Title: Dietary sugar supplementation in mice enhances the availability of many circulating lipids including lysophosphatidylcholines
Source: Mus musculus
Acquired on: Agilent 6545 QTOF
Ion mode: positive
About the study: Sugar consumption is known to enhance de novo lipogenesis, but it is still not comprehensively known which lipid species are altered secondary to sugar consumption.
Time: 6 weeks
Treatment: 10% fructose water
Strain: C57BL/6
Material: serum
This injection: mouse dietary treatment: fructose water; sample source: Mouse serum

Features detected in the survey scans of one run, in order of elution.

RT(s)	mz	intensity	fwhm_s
1259	665.5	5.0e2	5
1260	576.5	9.7e2	5
1262	283.3	9.2e2	52
1262	288.9	3.9e2	6
1263	648.6	3.7e2	5
1263	848.7	5.7e2	6
1264	727.5	1.1e3	11
1264	706.5	6.1e2	13
1264	820.6	4.2e2	8
1265	751.6	2.6e3	7
1265	220.9	3.5e2	4
1266	816.7	3.9e2	7
1266	672.6	9.7e2	2
1267	705.5	1.2e3	14
1267	650.6	9.9e2	6
1268	672.6	1.2e3	2
1268	716.4	4.5e2	31
1269	624.6	6.5e2	8
1270	646.6	4.7e2	6
1271	766.7	1.6e3	3
1271	283.3	8.2e2	10
1272	743.5	7.3e2	9
1272	657.5	3.7e2	3
1273	722.6	1.2e3	8
1273	668.7	4.8e2	2
1273	726.6	3.6e2	13
1273	792.7	2.3e3	7
1273	806.7	9.6e2	7
1273	820.6	5.2e2	7
1274	749.5	1.1e3	6
1274	690.6	4.2e2	7
1274	790.7	7.7e2	6
1274	765.6	3.7e2	2
1275	744.6	1.0e3	6
1275	804.7	4.9e2	3
1275	744.5	3.9e2	6
1275	440.4	3.6e2	5
1276	619.6	4.4e2	5
1276	737.7	6.3e2	4
1277	658.6	2.6e3	6
1277	636.6	2.1e3	6
1277	723.7	1.3e3	5
1277	820.6	7.9e2	3
1277	618.6	9.1e2	6
1278	697.6	4.0e2	6
1278	769.7	1.3e3	3
1278	283.3	7.2e2	9
1278	311.2	1.1e3	6
1278	679.6	6.8e2	6
1279	293.2	2.1e3	5
1279	698.6	2.0e3	7
1279	696.6	7.7e2	7
1279	725.6	5.0e2	6
1279	717.5	4.2e2	5
1279	695.5	3.4e2	6
1280	782.7	1.7e3	6
1280	765.6	5.8e2	40
1280	663.5	3.4e2	4
1280	704.6	2.5e3	8
1281	719.5	6.4e2	8
1281	484.4	3.7e2	12
1281	820.6	9.4e2	7
1281	790.7	5.3e2	4
1282	725.5	6.7e2	7
1282	892.5	4.4e2	158
1283	429.4	4.3e2	8
1284	760.5	4.9e2	208
1285	529.5	1.2e3	3
1285	647.6	1.2e3	5
1285	227.0	6.5e2	133
1285	672.5	4.4e2	4
1286	642.5	5.6e2	5
1286	288.9	4.4e2	14
1286	383.3	4.3e2	4
1286	641.5	1.2e3	5
1287	530.5	5.1e2	5
1288	545.5	3.5e2	3
1290	859.3	2.1e3	6
1290	861.3	1.4e3	5
1290	367.3	5.4e2	5
1292	671.5	1.8e3	7
1293	660.6	3.6e2	5
1294	631.6	6.2e2	6
1294	484.4	5.5e2	26
1297	709.6	1.0e3	9
1297	752.8	6.4e2	5
1297	688.6	4.0e2	6
1298	632.6	1.7e3	5
1299	751.8	1.1e3	5
1299	748.6	4.7e2	7
1300	669.5	5.1e2	6
1300	734.6	1.1e3	6
1300	748.7	5.3e2	4
1301	216.9	4.3e2	5
1302	790.7	5.6e2	8
1302	725.5	4.5e2	9
1302	726.5	3.5e2	4
1304	766.7	2.3e3	2
1305	383.3	2.3e3	5
1305	774.7	3.6e2	5
